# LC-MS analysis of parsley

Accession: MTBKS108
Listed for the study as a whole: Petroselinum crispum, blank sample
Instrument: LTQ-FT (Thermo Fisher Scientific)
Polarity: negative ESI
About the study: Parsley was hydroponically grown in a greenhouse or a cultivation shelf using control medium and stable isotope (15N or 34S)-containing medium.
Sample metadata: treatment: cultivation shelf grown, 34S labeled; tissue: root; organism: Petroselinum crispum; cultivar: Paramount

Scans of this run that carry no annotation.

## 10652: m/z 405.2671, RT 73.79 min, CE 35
DOMINANT (above 50% of base peak): m/z 359.3105
MAJOR (15-50%): m/z 361.2561 / 341.3290
MINOR (4-15%): m/z 329.2752 / 387.3588
TRACE (below 4%): m/z 373.1519 / 318.3510 / 286.3165 / 311.0605 / 336.3994 / 331.2932 / 333.2778 / 273.2539 / 190.0258 / 244.2691

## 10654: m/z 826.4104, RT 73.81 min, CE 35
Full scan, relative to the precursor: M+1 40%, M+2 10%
DOMINANT (above 50% of base peak): m/z 782.3995
MINOR (4-15%): m/z 746.5516
TRACE (below 4%): m/z 764.2222

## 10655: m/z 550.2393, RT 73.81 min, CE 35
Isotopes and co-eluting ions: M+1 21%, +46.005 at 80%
DOMINANT (above 50% of base peak): m/z 308.1210
MAJOR (15-50%): m/z 454.3682 / 290.0049 / 506.4425 / 161.8734 / 219.7972 / 514.4680 / 470.4767 / 272.1316 / 254.1368 / 406.9491
MINOR (4-15%): m/z 532.1950 / 384.3144 / 504.5049 / 314.1665 / 391.7436 / 406.0193 / 496.2613 / 478.2719 / 486.8463 / 452.1096 / 411.6817 / 426.3342 / 531.2805 / 533.0322 / 536.0660 / 513.5307 / 381.4709

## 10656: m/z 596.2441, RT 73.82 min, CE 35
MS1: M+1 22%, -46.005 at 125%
DOMINANT (above 50% of base peak): m/z 578.1986 / 546.2141
MAJOR (15-50%): m/z 510.3265
MINOR (4-15%): m/z 564.1962 / 552.3647 / 542.2375
TRACE (below 4%): m/z 484.4181 / 524.2429 / 516.4792 / 550.4838 / 353.8237 / 470.0274 / 237.0952 / 346.1125 / 457.4839 / 580.4416 / 582.4246 / 534.4276 / 575.5825 / 291.3268

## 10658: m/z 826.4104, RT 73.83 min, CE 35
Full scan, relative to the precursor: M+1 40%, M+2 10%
DOMINANT (above 50% of base peak): m/z 783.3884 / 782.4681
MINOR (4-15%): m/z 747.4888 / 781.8607
TRACE (below 4%): m/z 729.4184 / 746.5958 / 808.3558 / 790.7330 / 809.4905 / 728.4879 / 764.2923 / 773.0840

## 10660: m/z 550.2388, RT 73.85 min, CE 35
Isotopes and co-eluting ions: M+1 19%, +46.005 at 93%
DOMINANT (above 50% of base peak): m/z 308.1439 / 290.1486
MAJOR (15-50%): m/z 454.3535 / 514.3387 / 219.8584 / 254.0440 / 422.3813 / 384.2999 / 526.2541 / 532.5290 / 201.8982 / 335.3604 / 391.3358 / 442.4031 / 173.9648 / 291.1077 / 490.3898 / 344.2415 / 425.8748
MINOR (4-15%): m/z 506.4828 / 522.9061 / 470.3567 / 207.1514 / 504.1323 / 505.8625 / 272.1442 / 188.9659 / 209.9607

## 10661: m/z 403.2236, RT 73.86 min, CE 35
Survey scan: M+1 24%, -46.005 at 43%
DOMINANT (above 50% of base peak): m/z 357.2876
MINOR (4-15%): m/z 359.4039 / 385.2150
TRACE (below 4%): m/z 338.8644 / 374.4497 / 341.3638 / 307.3555 / 201.1817 / 288.9141

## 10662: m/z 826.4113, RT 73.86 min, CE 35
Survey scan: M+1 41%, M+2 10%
DOMINANT (above 50% of base peak): m/z 782.4606 / 783.4355
MINOR (4-15%): m/z 746.6085 / 747.5272
TRACE (below 4%): m/z 809.4370 / 780.9758 / 808.4323 / 790.5069 / 758.9152

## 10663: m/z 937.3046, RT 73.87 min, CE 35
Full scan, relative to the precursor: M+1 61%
DOMINANT (above 50% of base peak): m/z 799.3714
TRACE (below 4%): m/z 905.2028 / 893.5609

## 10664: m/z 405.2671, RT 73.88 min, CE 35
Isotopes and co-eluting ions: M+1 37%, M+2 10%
DOMINANT (above 50% of base peak): m/z 359.2398
MAJOR (15-50%): m/z 329.2723 / 361.3290 / 341.3211 / 318.2823 / 286.2862
MINOR (4-15%): m/z 260.2132 / 302.2047 / 387.2819 / 270.0202
TRACE (below 4%): m/z 373.3201 / 258.3178 / 303.2196 / 344.2285 / 345.3986 / 312.2111 / 192.0206 / 309.1247 / 336.3864 / 264.2698 / 330.2128 / 288.1608 / 323.3687 / 138.0141 / 140.0789 / 217.1894 / 204.1553 / 278.2900

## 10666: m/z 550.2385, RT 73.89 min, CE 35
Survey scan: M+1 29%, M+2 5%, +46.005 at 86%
DOMINANT (above 50% of base peak): m/z 514.3637 / 308.1788 / 454.2610 / 290.1638 / 506.1961
MAJOR (15-50%): m/z 504.0251 / 253.9127 / 384.2825 / 432.3442 / 407.0834 / 201.9733 / 400.1641 / 470.3719 / 219.8201 / 344.4269 / 396.1600
MINOR (4-15%): m/z 192.1768 / 488.4315 / 248.1187 / 460.0269 / 427.1053 / 464.3040 / 370.1522 / 487.5385 / 512.3222 / 273.1856 / 510.3591 / 508.2881

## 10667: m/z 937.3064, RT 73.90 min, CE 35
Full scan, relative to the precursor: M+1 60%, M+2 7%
DOMINANT (above 50% of base peak): m/z 799.3714
TRACE (below 4%): m/z 905.2707 / 892.7135 / 798.1427

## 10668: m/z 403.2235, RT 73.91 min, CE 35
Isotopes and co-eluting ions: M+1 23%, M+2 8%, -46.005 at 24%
DOMINANT (above 50% of base peak): m/z 359.2442 / 329.2813 / 361.2708
MAJOR (15-50%): m/z 341.3093 / 318.2433
MINOR (4-15%): m/z 302.3324 / 387.3280 / 260.2706 / 319.3220 / 270.3016
TRACE (below 4%): m/z 287.2426 / 192.1862 / 220.0178 / 258.1548 / 330.3326 / 373.3520 / 290.3371 / 207.2307 / 385.2399 / 233.1731 / 362.6750 / 362.0570 / 312.3705 / 140.0996 / 246.2157 / 345.3223 / 278.2892 / 388.2691

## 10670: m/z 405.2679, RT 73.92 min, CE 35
DOMINANT (above 50% of base peak): m/z 359.2586 / 329.3266 / 361.3584
MAJOR (15-50%): m/z 318.3674 / 286.2823 / 341.3453 / 260.2413
MINOR (4-15%): m/z 387.2957 / 373.2917 / 302.2751 / 192.0206 / 292.0090 / 270.3186 / 344.2776 / 258.2105 / 287.2656 / 345.3041 / 317.3424
TRACE (below 4%): m/z 290.2864 / 246.3048 / 243.1057 / 219.1182 / 264.2291 / 275.3119 / 151.0156 / 263.2227 / 336.3163 / 268.2329

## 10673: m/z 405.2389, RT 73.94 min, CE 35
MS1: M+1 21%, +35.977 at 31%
DOMINANT (above 50% of base peak): m/z 329.2929 / 359.2092 / 361.3496
MAJOR (15-50%): m/z 318.2091 / 286.3109 / 260.2888 / 341.3303
MINOR (4-15%): m/z 387.2249 / 373.3025 / 302.3782 / 192.0881 / 290.3070 / 287.3180 / 270.2762 / 319.1449 / 312.2139 / 344.3203 / 345.3970
TRACE (below 4%): m/z 217.1071 / 292.3161 / 220.0736 / 311.3508 / 301.2834 / 275.3369 / 288.3403 / 246.1274 / 235.2056 / 263.1400

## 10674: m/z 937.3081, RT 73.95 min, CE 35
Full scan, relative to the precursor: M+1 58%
DOMINANT (above 50% of base peak): m/z 799.2772
TRACE (below 4%): m/z 905.3634

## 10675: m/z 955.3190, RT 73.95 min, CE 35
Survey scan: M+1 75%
DOMINANT (above 50% of base peak): m/z 803.3821
MAJOR (15-50%): m/z 817.3093
MINOR (4-15%): m/z 802.7206 / 835.2587 / 867.9404
TRACE (below 4%): m/z 877.9471 / 682.9160 / 937.0132 / 681.6218 / 789.2545 / 643.4163 / 773.2807 / 455.3244 / 793.4805 / 625.3024 / 805.2304 / 834.1376 / 858.6725 / 791.0750 / 826.3836 / 824.6530 / 626.0896 / 411.0448 / 918.4993 / 816.3373 / 848.2142 / 641.3705 / 746.9418

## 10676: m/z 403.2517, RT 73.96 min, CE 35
DOMINANT (above 50% of base peak): m/z 357.3213
MAJOR (15-50%): m/z 339.2805
MINOR (4-15%): m/z 359.2356 / 385.3165
TRACE (below 4%): m/z 375.0478 / 309.2299 / 274.3105 / 342.8932 / 315.1647 / 367.2550 / 327.3291

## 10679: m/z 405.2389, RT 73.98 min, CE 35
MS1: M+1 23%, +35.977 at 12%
DOMINANT (above 50% of base peak): m/z 329.2981 / 361.2728
MAJOR (15-50%): m/z 359.3151 / 318.2792 / 286.2987 / 260.2207
MINOR (4-15%): m/z 302.2449 / 192.1142 / 341.4007 / 373.2922 / 270.2988 / 287.2727 / 344.3791 / 292.3308
TRACE (below 4%): m/z 317.2964 / 312.3006 / 275.2631 / 290.3060 / 346.3248 / 345.1633 / 330.1678 / 311.3205 / 246.1823 / 235.1733 / 355.2338 / 268.2466 / 272.9854 / 301.3251

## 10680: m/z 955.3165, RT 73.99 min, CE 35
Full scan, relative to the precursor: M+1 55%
DOMINANT (above 50% of base peak): m/z 803.2532
MINOR (4-15%): m/z 817.1524 / 937.6248 / 626.8330
TRACE (below 4%): m/z 566.3617 / 936.5169 / 873.1822 / 791.1791 / 893.6380 / 498.2861 / 911.5440 / 748.2381 / 762.1261 / 892.7167 / 650.8089 / 923.2358

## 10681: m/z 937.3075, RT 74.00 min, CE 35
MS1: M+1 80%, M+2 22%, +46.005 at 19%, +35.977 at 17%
DOMINANT (above 50% of base peak): m/z 800.3469
MAJOR (15-50%): m/z 799.3710
TRACE (below 4%): m/z 920.3964 / 893.6389 / 801.0258 / 906.4521

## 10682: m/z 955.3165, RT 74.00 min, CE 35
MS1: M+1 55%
DOMINANT (above 50% of base peak): m/z 804.4202
MAJOR (15-50%): m/z 803.3929
MINOR (4-15%): m/z 938.1853 / 893.3832 / 818.0510
TRACE (below 4%): m/z 599.2216 / 809.2645 / 684.3795 / 924.3363 / 523.7227 / 837.4726 / 623.1545 / 816.2346 / 576.6740 / 841.4779 / 564.1334

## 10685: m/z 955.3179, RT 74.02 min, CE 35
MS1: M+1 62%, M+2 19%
DOMINANT (above 50% of base peak): m/z 803.3727
MINOR (4-15%): m/z 817.2977 / 937.3426
TRACE (below 4%): m/z 683.1215 / 644.3913 / 895.2481 / 775.3617 / 712.2297 / 566.1899 / 596.2205

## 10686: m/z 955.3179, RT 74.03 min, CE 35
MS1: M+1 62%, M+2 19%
DOMINANT (above 50% of base peak): m/z 804.2981
MAJOR (15-50%): m/z 803.3763
MINOR (4-15%): m/z 818.3093
TRACE (below 4%): m/z 938.4521 / 937.7311 / 683.5095 / 681.5972 / 684.3882 / 646.6302 / 747.6316 / 817.3274 / 665.1356 / 864.6819 / 694.2264 / 851.9500 / 601.6625

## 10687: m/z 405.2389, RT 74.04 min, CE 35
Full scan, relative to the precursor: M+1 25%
DOMINANT (above 50% of base peak): m/z 329.2691 / 361.3235 / 330.3548
MAJOR (15-50%): m/z 318.2583 / 362.2918 / 286.2040 / 287.2906 / 319.2728 / 260.1933 / 302.2029
MINOR (4-15%): m/z 345.3161 / 192.1008 / 270.1506 / 373.3515 / 261.2812 / 303.3474 / 311.1372 / 388.4783 / 217.1842 / 346.3146 / 312.2755 / 292.2262 / 275.2816 / 258.0647 / 193.1302 / 243.1899
TRACE (below 4%): m/z 244.1007 / 320.3698

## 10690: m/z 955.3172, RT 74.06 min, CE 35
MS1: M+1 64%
DOMINANT (above 50% of base peak): m/z 804.2656
MAJOR (15-50%): m/z 803.2324
MINOR (4-15%): m/z 818.3656 / 937.9951 / 938.6906
TRACE (below 4%): m/z 684.0057 / 937.2010 / 647.5040 / 826.3549 / 566.7725 / 540.3893 / 817.4150 / 835.7198 / 920.6953 / 941.0876 / 499.2926 / 681.3465 / 887.9101

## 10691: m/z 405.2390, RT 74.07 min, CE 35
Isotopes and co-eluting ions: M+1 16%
DOMINANT (above 50% of base peak): m/z 330.2884 / 362.2938
MAJOR (15-50%): m/z 329.2856 / 319.2650 / 361.2921 / 318.1891 / 287.3243
MINOR (4-15%): m/z 192.0549 / 261.3268 / 374.3452 / 303.3041 / 360.2231 / 270.0693 / 271.2516 / 302.3068 / 346.3356 / 388.2831 / 259.2166 / 373.2218 / 344.4159 / 311.0133 / 320.2688 / 217.2017 / 292.1988 / 291.1786 / 331.3515
TRACE (below 4%): m/z 342.3210 / 193.1124

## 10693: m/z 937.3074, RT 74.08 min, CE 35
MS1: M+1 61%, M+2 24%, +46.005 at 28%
DOMINANT (above 50% of base peak): m/z 800.2920
MAJOR (15-50%): m/z 799.2683
TRACE (below 4%): m/z 800.9407

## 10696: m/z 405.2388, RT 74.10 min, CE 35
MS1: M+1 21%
DOMINANT (above 50% of base peak): m/z 329.2990 / 361.2166 / 330.3763
MAJOR (15-50%): m/z 362.3402 / 318.2324 / 286.2596 / 319.2704 / 260.1194 / 287.2714
MINOR (4-15%): m/z 302.3472 / 192.0803 / 345.3190 / 270.1669 / 261.2870 / 373.2681 / 346.3431 / 303.3073 / 312.2017 / 292.2510 / 344.1276 / 288.2979 / 374.3459 / 243.2591 / 291.2188 / 275.1309 / 313.2396
TRACE (below 4%): m/z 258.0725 / 310.9899

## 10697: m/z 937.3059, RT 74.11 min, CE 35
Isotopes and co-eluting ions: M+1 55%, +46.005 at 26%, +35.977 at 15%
DOMINANT (above 50% of base peak): m/z 800.3421
MAJOR (15-50%): m/z 799.3726
TRACE (below 4%): m/z 920.2648

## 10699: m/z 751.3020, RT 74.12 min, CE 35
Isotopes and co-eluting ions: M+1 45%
DOMINANT (above 50% of base peak): m/z 509.2725
MAJOR (15-50%): m/z 491.2278
MINOR (4-15%): m/z 473.2550 / 455.2850 / 733.3372 / 705.0049 / 238.0830 / 437.3124 / 256.2437
TRACE (below 4%): m/z 707.3033 / 326.0150 / 307.3752 / 324.9505 / 736.2532 / 689.3481 / 544.5755 / 723.7207 / 595.2392 / 343.3681 / 735.4667 / 706.0115 / 654.8032 / 361.1529 / 569.1352 / 234.0911

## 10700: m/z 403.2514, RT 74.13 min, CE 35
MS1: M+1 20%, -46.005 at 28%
DOMINANT (above 50% of base peak): m/z 357.2552
MAJOR (15-50%): m/z 339.3342 / 385.4117 / 359.2331
MINOR (4-15%): m/z 289.2752 / 375.1359 / 316.2897
TRACE (below 4%): m/z 341.4088 / 371.4295 / 357.9914 / 387.2965 / 303.1888 / 367.2469 / 219.1418 / 191.1771 / 132.9890 / 233.1159 / 241.1321 / 274.1786 / 388.2404 / 227.2021 / 369.2376

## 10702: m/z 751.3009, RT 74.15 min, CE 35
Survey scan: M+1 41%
DOMINANT (above 50% of base peak): m/z 509.2091
MAJOR (15-50%): m/z 491.1744
MINOR (4-15%): m/z 473.2759 / 437.1810 / 256.1835 / 455.3752 / 707.6115
TRACE (below 4%): m/z 704.8508 / 697.1286 / 380.9969 / 325.1335 / 238.1702 / 411.3113 / 379.4027 / 368.3199 / 608.2637 / 397.3798 / 361.1202

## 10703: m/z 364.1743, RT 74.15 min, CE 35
DOMINANT (above 50% of base peak): m/z 316.2617 / 328.2556 / 320.3138 / 346.0041
MAJOR (15-50%): m/z 174.0787 / 146.0115 / 122.0513 / 189.1779 / 321.3093 / 197.9643 / 318.0947
MINOR (4-15%): m/z 241.3003 / 253.2413 / 273.2843 / 310.1804 / 335.9068 / 259.3189 / 268.3109 / 290.1294 / 334.3269 / 174.9732 / 250.9932 / 234.9143 / 233.2581 / 322.3761 / 329.6768 / 199.9778 / 167.1355

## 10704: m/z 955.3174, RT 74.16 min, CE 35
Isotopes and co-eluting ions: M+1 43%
DOMINANT (above 50% of base peak): m/z 805.4066
MAJOR (15-50%): m/z 804.5844
MINOR (4-15%): m/z 913.3084 / 797.6585 / 894.4662 / 938.4200 / 803.6226 / 524.5314
TRACE (below 4%): m/z 912.4244 / 819.4859 / 763.3532 / 663.1414 / 772.8351 / 728.2957 / 939.5017 / 836.9024 / 475.4363 / 614.9084 / 930.1288 / 683.4716 / 925.8804 / 458.1321 / 884.9630

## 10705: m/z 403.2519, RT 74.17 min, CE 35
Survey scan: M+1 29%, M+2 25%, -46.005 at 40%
DOMINANT (above 50% of base peak): m/z 357.3485 / 339.3549 / 359.3512
MAJOR (15-50%): m/z 384.7687
MINOR (4-15%): m/z 315.2262 / 387.3472 / 174.9336 / 242.1801 / 186.8037 / 200.9846 / 153.0547 / 389.1919 / 360.3842
TRACE (below 4%): m/z 323.3173 / 307.2094 / 229.2657 / 343.2320 / 319.2001 / 355.3107 / 204.9180 / 299.2437 / 261.1627 / 309.3491 / 289.1015 / 327.2589 / 346.3927 / 388.3940 / 225.0874

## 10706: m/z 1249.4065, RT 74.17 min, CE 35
DOMINANT (above 50% of base peak): m/z 1111.3059 / 1085.4089 / 1086.3794 / 1112.3245 / 947.3134
MAJOR (15-50%): m/z 991.3304 / 1083.3729 / 948.3625 / 1084.5326 / 1079.3240 / 1205.3811 / 992.4482
MINOR (4-15%): m/z 1129.4009 / 1217.2720 / 853.3043 / 921.4828 / 1080.3533 / 1130.3943 / 1053.2689 / 1206.2039 / 1125.3191 / 784.3693 / 1094.3103 / 959.3872 / 973.3512 / 827.0950 / 1126.4055 / 929.4080

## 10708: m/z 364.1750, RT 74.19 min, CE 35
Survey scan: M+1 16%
DOMINANT (above 50% of base peak): m/z 328.2415 / 316.2579
MAJOR (15-50%): m/z 320.1955 / 346.1281 / 274.0374 / 284.2283 / 321.2035 / 302.2400 / 145.9499 / 174.1077
MINOR (4-15%): m/z 259.2711 / 272.2361 / 277.1628 / 310.2028 / 268.1656 / 285.2790 / 197.9859 / 318.2213 / 224.9503 / 162.0890 / 163.8797 / 345.1959 / 253.2128 / 257.2672 / 298.3446 / 138.0428 / 189.1360 / 156.1239

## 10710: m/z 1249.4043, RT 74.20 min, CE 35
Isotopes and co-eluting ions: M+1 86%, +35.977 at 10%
DOMINANT (above 50% of base peak): m/z 1085.3226 / 1111.4633
MAJOR (15-50%): m/z 947.3687 / 1110.5574 / 991.3907 / 1083.4503 / 1129.3303
MINOR (4-15%): m/z 921.3494 / 1205.5902 / 990.0608 / 929.1583 / 959.4309 / 1067.4785 / 1053.3296 / 1079.1835 / 783.4041 / 973.2566 / 1125.4969 / 915.4080 / 821.2214 / 867.2513 / 1093.3942 / 1109.7281 / 903.3101
TRACE (below 4%): m/z 961.5004 / 1217.3236 / 917.5352 / 1204.5061

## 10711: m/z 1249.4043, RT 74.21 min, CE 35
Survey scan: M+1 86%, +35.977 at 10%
DOMINANT (above 50% of base peak): m/z 1111.3518 / 1085.4282 / 1086.3373 / 947.2457
MAJOR (15-50%): m/z 991.4252 / 1112.3563 / 1084.7659 / 1083.5243 / 948.5209 / 992.4585
MINOR (4-15%): m/z 1079.2506 / 1129.1224 / 1125.2952 / 1093.3578 / 921.3204 / 1205.4949 / 929.3696 / 973.3607 / 1217.3844 / 990.8174 / 783.3445 / 1218.3591 / 1053.3997 / 809.1742 / 1206.4868 / 827.3037 / 1067.2999 / 959.2845

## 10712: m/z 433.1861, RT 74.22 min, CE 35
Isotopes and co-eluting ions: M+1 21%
DOMINANT (above 50% of base peak): m/z 387.2074 / 401.3716 / 327.1722 / 329.2914
MAJOR (15-50%): m/z 234.8695 / 371.3036 / 415.3761 / 357.3552 / 389.2662 / 341.3602 / 375.1656 / 400.1550 / 189.1582 / 285.6857 / 277.9564 / 263.1786 / 361.1490 / 405.4774 / 257.0247 / 152.9968 / 376.2410 / 278.9099
MINOR (4-15%): m/z 244.2808 / 211.2514 / 351.4363 / 272.1705 / 396.1471 / 331.0578

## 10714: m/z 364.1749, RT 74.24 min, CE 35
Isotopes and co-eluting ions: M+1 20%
DOMINANT (above 50% of base peak): m/z 328.2957 / 316.2813
MAJOR (15-50%): m/z 284.2474 / 320.1846 / 174.0535 / 146.0356 / 285.2792 / 121.8955 / 198.0011 / 302.2736 / 241.1992 / 272.1776
MINOR (4-15%): m/z 268.2266 / 346.2509 / 321.2725 / 273.1755 / 310.1928 / 189.0585 / 224.9265 / 274.2298 / 345.2867 / 253.2172 / 138.1392 / 199.2126 / 298.2363 / 308.2958 / 161.9612
TRACE (below 4%): m/z 257.7148

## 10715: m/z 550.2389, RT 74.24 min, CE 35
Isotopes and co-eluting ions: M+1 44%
DOMINANT (above 50% of base peak): m/z 308.0981 / 454.5551 / 254.0609 / 505.9859
MAJOR (15-50%): m/z 514.4174 / 532.5075 / 219.8974 / 290.2121 / 424.3430 / 458.3304 / 490.2919
MINOR (4-15%): m/z 512.4711 / 381.2822 / 462.4437 / 383.3361 / 209.9532 / 474.2682 / 489.1544 / 347.1356 / 464.0788 / 494.3460 / 350.2740 / 300.1745 / 465.0419 / 345.2160 / 330.0748 / 496.4501 / 472.0565

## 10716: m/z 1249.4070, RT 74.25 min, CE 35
DOMINANT (above 50% of base peak): m/z 1111.3210 / 1085.4873
MAJOR (15-50%): m/z 947.3313 / 991.4200 / 1083.3362 / 1110.5535
MINOR (4-15%): m/z 1084.7122 / 1079.3472 / 1217.3342 / 919.4287 / 921.3215 / 959.2964 / 1093.3447 / 1129.3635 / 990.3562 / 1205.4673 / 1067.4580 / 1125.0469 / 783.2956 / 827.2397 / 929.0719 / 1109.4398 / 1200.4877 / 975.8204
TRACE (below 4%): m/z 945.3809 / 946.6659 / 964.8865 / 973.3297

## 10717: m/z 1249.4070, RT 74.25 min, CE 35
DOMINANT (above 50% of base peak): m/z 1111.3669 / 1112.4004 / 1085.4440 / 947.2865 / 1086.3696 / 991.3262
MAJOR (15-50%): m/z 1084.7202 / 1083.3645 / 948.3745 / 1129.2637
MINOR (4-15%): m/z 992.3745 / 1205.3344 / 1079.3795 / 1125.3955 / 921.4288 / 1093.4108 / 1126.5065 / 1217.4108 / 827.4560 / 783.4010 / 961.3341 / 959.2449 / 922.4521 / 1067.5465 / 1094.3751 / 973.3893 / 809.5397 / 960.2695

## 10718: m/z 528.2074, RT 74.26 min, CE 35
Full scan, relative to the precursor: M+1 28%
DOMINANT (above 50% of base peak): m/z 510.1848
MAJOR (15-50%): m/z 481.2492 / 329.3904 / 512.4204 / 484.3950 / 441.4844 / 372.1956 / 279.1525 / 396.2830 / 390.2972 / 498.8678 / 270.1393 / 345.3160
MINOR (4-15%): m/z 466.3641 / 455.4319 / 433.2221 / 496.5215 / 386.9743 / 492.2820 / 511.5374 / 465.2381 / 354.8937 / 493.5480 / 341.0544 / 436.1360 / 434.9622

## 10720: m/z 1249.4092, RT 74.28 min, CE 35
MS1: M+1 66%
DOMINANT (above 50% of base peak): m/z 1085.2465 / 1111.3770 / 947.3441
MAJOR (15-50%): m/z 991.3295 / 1083.5640
MINOR (4-15%): m/z 1110.3474 / 1067.2925 / 921.2943 / 1125.4255 / 1093.4800 / 783.4422 / 1217.4438 / 1079.2925 / 1205.3430 / 1082.7335 / 1053.4453 / 1129.3572 / 973.5182 / 987.4338 / 795.2158 / 867.0913 / 809.2091 / 955.4191 / 959.4937 / 961.4691 / 945.3020
TRACE (below 4%): m/z 827.3016 / 933.3728

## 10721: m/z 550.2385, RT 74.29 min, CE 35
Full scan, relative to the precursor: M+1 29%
DOMINANT (above 50% of base peak): m/z 290.0012 / 454.3000 / 308.2291
MAJOR (15-50%): m/z 254.2205 / 219.8608 / 452.3361 / 506.3742 / 384.2238 / 504.1264 / 514.3431 / 531.5839 / 532.3375 / 470.4308 / 465.9586 / 490.2078 / 489.5225 / 225.8227
MINOR (4-15%): m/z 307.0297 / 389.3594 / 288.9907 / 361.1033 / 505.1554 / 329.2528 / 374.1408 / 210.0544 / 179.1479 / 428.2194 / 479.4283

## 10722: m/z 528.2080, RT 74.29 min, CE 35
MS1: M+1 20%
DOMINANT (above 50% of base peak): m/z 484.4170 / 482.2928 / 181.0607
MAJOR (15-50%): m/z 510.8635 / 175.1572 / 492.4084 / 373.1776 / 271.2808 / 325.3299 / 470.5143 / 509.9316 / 319.9249 / 410.3140 / 341.2639 / 511.5651 / 274.8942 / 405.3952 / 306.2184 / 493.6599 / 464.7767 / 509.1648
MINOR (4-15%): m/z 303.2243 / 496.4059 / 429.6928 / 239.0110

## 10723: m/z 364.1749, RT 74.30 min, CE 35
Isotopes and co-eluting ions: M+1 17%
DOMINANT (above 50% of base peak): m/z 329.2158
MAJOR (15-50%): m/z 322.1574 / 285.2921 / 146.0020 / 321.2426 / 303.3453 / 347.2503 / 311.2701 / 269.2356 / 121.9654
MINOR (4-15%): m/z 273.2585 / 173.9349 / 299.2089 / 319.3448 / 163.1082 / 271.8771 / 302.1354 / 259.1821 / 254.2481 / 265.2661
TRACE (below 4%): m/z 125.1210 / 283.9664 / 225.2017 / 348.1911 / 331.9644 / 163.8961 / 157.0508 / 323.2737

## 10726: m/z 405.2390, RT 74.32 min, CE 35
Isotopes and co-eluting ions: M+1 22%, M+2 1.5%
DOMINANT (above 50% of base peak): m/z 329.2726 / 361.2758
MAJOR (15-50%): m/z 318.2841 / 286.2162 / 359.2219 / 260.2123
MINOR (4-15%): m/z 302.2504 / 192.0844 / 270.2599 / 341.4165 / 373.3933 / 344.3102 / 290.2603
TRACE (below 4%): m/z 387.2792 / 258.2605 / 243.2496 / 312.3184 / 235.0794 / 292.2089 / 275.2273 / 301.2146 / 246.2388 / 355.4213 / 317.2473 / 300.3534 / 140.0427 / 273.2447
